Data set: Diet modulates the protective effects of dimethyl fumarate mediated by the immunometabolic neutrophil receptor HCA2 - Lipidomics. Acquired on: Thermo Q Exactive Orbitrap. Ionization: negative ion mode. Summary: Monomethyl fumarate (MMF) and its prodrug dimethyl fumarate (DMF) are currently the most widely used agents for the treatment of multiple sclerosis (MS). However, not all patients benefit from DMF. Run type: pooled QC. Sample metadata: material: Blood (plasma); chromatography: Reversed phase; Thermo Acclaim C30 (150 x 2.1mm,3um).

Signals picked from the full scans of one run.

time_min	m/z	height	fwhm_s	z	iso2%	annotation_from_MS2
11.37	863.5659	2.2e6	13	1	17	PI 36:1, C45H85O13P [M-H]-
11.37	1034.5565	2.2e6	24	1	18
11.37	834.5661	1.2e6	16	1	16
11.37	1888.1316	7.0e5	14	1	61
11.37	834.5271	5.5e5	11	1	-
11.37	1466.8735	5.4e5	13	1	34
11.37	1956.1209	4.1e5	11	1	63
11.42	1102.5437	1.1e6	21	1	20
11.46	808.5528	2.7e6	14	1	13
11.49	876.5391	4.3e5	14	1	-
11.53	471.3853	1.4e6	13	1	6
11.53	1170.5321	6.8e5	23	1	22
11.53	1238.5173	4.3e5	20	1	23
11.66	742.5419	3.2e6	15	1	-
11.66	840.6147	6.7e5	20	1	12
11.66	810.5293	5.7e5	15	1	14
11.69	866.6297	4.5e5	19	1	-
11.73	880.6093	1.9e7	15	1	18
11.73	948.5968	2.8e6	17	1	19
11.73	1016.5848	1.5e6	17	1	20
11.73	1084.5721	9.4e5	17	1	20
11.73	1152.5598	6.3e5	17	1	22
11.78	856.6097	2.3e7	17	1	16	PC 38:3, C46H86NO8P [M+HCOO]-
11.78	924.5973	3.2e6	20	1	18
11.78	796.5882	1.8e6	18	1	16	C45H84NO8P [M-H]-
11.78	818.5942	1.7e6	19	1	77
11.78	1828.1910	4.0e5	13	1	67
11.78	1668.2162	4.0e5	15	1	44
11.78	1760.2048	4.0e5	13	1	67
11.83	992.5849	2.0e6	20	1	17
11.83	774.5461	1.6e6	13	1	15	C45H77NO7P-
11.83	1060.5727	1.2e6	25	1	22
11.83	1128.5602	8.0e5	25	1	22
11.89	784.5523	7.6e5	14	1	13
11.89	1196.5479	5.2e5	29	1	22
11.92	810.5683	1.1e6	15	1	14
11.97	764.5845	7.4e5	19	1	12
12.06	790.6011	1.8e6	19	1	13
12.06	868.6117	1.2e6	14	1	21	C47H86NO8P [M+HCOO]-
12.18	889.5873	6.6e5	13	1	15	C47H87O13P [M-H]-
12.24	776.5655	8.8e5	14	1	14
12.27	786.5704	4.5e5	16	1	-
12.37	1616.8677	7.5e5	14	1	42
12.37	802.5643	6.3e5	16	1	-
12.41	1480.8942	1.0e7	14	1	40
12.41	750.5476	1.8e6	14	1	13
12.41	1548.8807	1.6e6	14	1	42
12.45	844.6111	3.1e6	19	1	15	C45H86NO8P [M+HCOO]-
12.45	882.6265	2.2e6	17	1	16
12.45	840.6164	1.3e6	19	1	15	C46H86NO7P [M+HCOO]-
12.45	912.5989	5.0e5	19	1	-
12.49	856.6108	1.0e7	19	1	-	PC 38:3, C46H86NO8P [M+HCOO]-
12.49	924.5986	1.7e6	19	1	-
12.49	992.5862	1.0e6	16	1	21
12.49	1128.5612	5.3e5	16	1	20
12.53	796.5892	7.8e5	19	1	-
12.53	1060.5738	6.8e5	18	1	20
12.53	498.7855	3.9e5	20	-	-
12.65	829.6477	1.4e6	18	1	15
12.68	1454.8777	6.7e6	15	1	37
12.68	1522.8644	1.2e6	15	1	38
12.71	1590.8514	5.1e5	13	1	39
12.74	874.5810	4.3e5	16	1	15
12.79	806.5940	3.8e6	16	1	13
12.79	803.6305	9.0e5	19	1	15	SM 38:1;O2, C43H87N2O6P [M+HCOO]-
12.79	746.5721	4.6e5	19	1	-
12.83	816.6150	5.2e5	18	1	12
12.83	726.5461	5.1e5	13	1	12	C41H78NO7P [M-H]-
12.88	752.5610	9.4e5	14	1	11
12.93	832.6087	7.4e7	18	1	14
12.93	900.5957	8.3e6	20	1	15
12.93	772.5866	7.3e6	18	1	13	C43H84NO8P [M-H]-
12.93	1620.2136	2.7e6	14	1	52
12.93	1688.2023	2.0e6	14	1	55
12.93	1756.1887	1.7e6	14	1	49
12.93	1824.1745	1.1e6	16	1	55
12.93	846.6227	7.9e5	18	1	13	C44H86NO8P [M+CH3COO]-
12.93	822.5801	7.1e5	18	1	41
12.93	361.1632	4.4e5	20	1	-
12.93	914.6120	4.4e5	16	1	21
12.97	855.6600	9.4e6	17	1	16	SM 42:3;O2, C47H91N2O6P [M+HCOO]-
12.97	968.5831	4.3e6	22	1	18
12.97	1036.5708	2.7e6	23	1	15
12.97	1104.5580	1.5e6	25	1	19
12.97	923.6481	1.5e6	17	1	17	C49H93N2NaO10P-
12.97	795.6385	1.1e6	17	1	14
12.97	1892.1612	7.1e5	16	1	63
12.97	991.6352	6.6e5	19	1	-
12.97	1643.2691	5.3e5	14	1	63
12.97	1711.2544	5.1e5	16	1	65
12.97	1960.1479	4.7e5	20	1	61
12.97	1779.2426	4.2e5	16	1	46
13.06	572.4322	1.0e6	13	1	-
13.06	1172.5453	8.7e5	30	1	21
13.09	1240.5316	5.7e5	30	1	23
13.09	1308.5195	4.1e5	30	1	21
13.18	860.5835	4.8e5	16	1	19
13.24	728.5629	3.9e5	13	1	13
13.27	767.4462	4.4e5	14	1	-
13.29	858.6269	2.5e6	19	1	14	PC 38:2, C46H88NO8P [M+HCOO]-
13.29	829.6487	1.3e6	16	1	14
13.29	882.6272	5.2e5	19	1	25
13.29	926.6152	4.4e5	19	1	15
13.29	800.6303	4.0e5	14	1	16
13.51	852.6630	6.5e5	13	1	16
13.67	862.6023	4.7e5	15	1	17
13.78	836.5859	7.9e5	13	1	-
13.84	1468.8959	3.5e6	13	1	38
13.84	843.6650	1.2e6	16	1	15
13.84	1536.8828	6.6e5	13	1	40
13.90	842.6770	4.8e5	10	-	-
14.24	846.6285	4.7e5	23	1	15
14.26	838.6021	8.4e5	15	1	16
14.41	665.3672	1.2e6	7	1	35
14.41	675.3956	9.2e5	6	1	10
14.44	529.4646	1.3e7	8	1	7
14.44	588.9006	6.3e5	20	1	4
14.44	520.9128	4.8e5	21	1	4
14.54	843.6650	7.4e5	17	1	15	SM 41:2;O2, C46H91N2O6P [M+HCOO]-
14.62	804.5964	4.4e5	14	1	16
14.77	778.5770	8.6e5	13	1	-	C45H82NO7P [M-H]-
14.84	857.6763	3.9e7	14	1	16	C48H94N2O8P-
14.84	1482.9044	9.0e6	12	1	40
14.84	925.6639	7.1e6	15	1	17	C49H95N2NaO10P-
14.84	797.6537	4.7e6	14	1	14
14.84	993.6512	3.5e6	15	1	17
14.84	1061.6386	2.4e6	15	1	19
14.84	1129.6258	1.6e6	17	1	21
14.84	1550.8911	1.1e6	12	1	45
14.84	1197.6130	1.1e6	17	1	20
14.84	1670.3511	7.2e5	10	1	56
14.84	1738.3371	5.8e5	14	1	64
14.84	1806.3238	5.4e5	14	1	63
14.84	868.6443	5.2e5	17	1	22
14.84	1874.3103	4.3e5	14	1	58
14.84	871.6926	4.3e5	14	1	19
14.89	1265.5993	8.2e5	20	1	-
14.89	1333.5874	5.0e5	21	-	-
14.89	666.5129	4.7e5	161	-	-
15.02	860.6402	9.2e5	26	1	15	C46H90NO8P [M+HCOO]-
15.05	834.6246	8.9e5	17	1	15
15.11	831.6617	7.8e6	17	1	14
15.11	899.6492	1.6e6	17	1	15
15.11	771.6394	1.2e6	17	1	13
15.11	967.6365	9.1e5	17	1	17
15.11	1035.6241	6.8e5	17	1	18
15.11	1103.6112	5.2e5	17	1	21
15.11	1171.5986	4.2e5	17	1	16
15.13	780.5926	9.5e5	12	1	17	C45H84NO7P [M-H]-
15.20	854.6748	7.0e6	11	1	17	C49H92NO10-
15.20	808.6690	2.9e6	11	1	15	C48H91NO8 [M-H]-
15.20	922.6625	1.0e6	11	1	18
15.23	844.6458	1.5e6	11	1	34
15.23	871.6641	7.8e5	11	1	17
15.27	527.4478	1.1e6	11	1	9
15.40	756.5940	3.9e5	12	1	12
15.43	828.6604	3.5e6	11	1	15
15.43	782.6542	1.8e6	11	1	15	C46H88NO8-
15.43	818.6318	7.4e5	11	1	40
15.43	896.6474	5.5e5	10	1	18
15.56	859.6888	6.8e5	17	1	-
15.64	527.4475	3.5e7	11	1	8
15.71	664.6269	4.7e5	12	1	12
15.71	710.6328	4.0e5	12	1	14	C43H84NO6-
15.89	638.6124	7.2e5	10	1	10
15.89	684.6181	5.5e5	12	1	11	C41H82NO6-
16.01	845.6791	4.3e6	15	1	15	SM 41:1;O2, C46H93N2O6P [M+HCOO]-
16.01	913.6668	9.5e5	15	1	17
16.01	785.6562	5.7e5	15	1	13
16.01	981.6544	5.6e5	15	1	17
16.05	1049.6420	4.3e5	15	1	17
16.21	842.6770	1.7e6	10	1	16
16.21	796.6710	8.0e5	9	1	15	C47H90NO8-
16.51	692.6225	2.7e6	11	1	12	C43H82NO5-
16.51	646.6168	1.7e6	11	1	11	C42H80NO3-
16.51	709.6127	9.9e5	11	1	13
16.51	682.5938	9.0e5	11	-	-
16.67	652.6266	6.4e5	12	1	11
16.67	698.6323	4.7e5	12	1	12	C42H84NO6-
16.70	666.6055	1.4e6	11	1	11	C41H80NO5-
16.70	620.5996	9.7e5	9	1	9
16.70	683.5964	5.2e5	20	-	-
16.70	656.5768	4.5e5	9	1	37
16.80	859.6926	9.9e6	14	1	16	SM 42:1;O2, C47H95N2O6P [M+HCOO]-
16.80	927.6803	2.3e6	16	1	18
16.80	995.6676	1.3e6	16	1	19
16.80	799.6701	1.2e6	14	1	13	C46H92N2O6P-
16.80	1063.6552	9.6e5	16	1	21
16.80	1131.6420	8.2e5	16	1	19
16.80	1199.6295	6.1e5	16	1	21
16.80	1267.6157	4.8e5	16	1	25
16.80	1335.6030	4.3e5	16	1	25
16.91	856.6905	3.8e6	10	1	18
16.91	810.6844	1.6e6	10	1	14
16.91	846.6611	7.3e5	10	1	38
16.91	924.6778	6.7e5	8	1	18
16.91	873.6789	5.3e5	10	1	14
17.32	666.6432	9.7e5	11	1	12	C42H85NO4 [M-H]-
17.32	712.6489	7.9e5	11	1	13	C43H86NO6-
17.38	680.6224	1.0e6	9	1	12
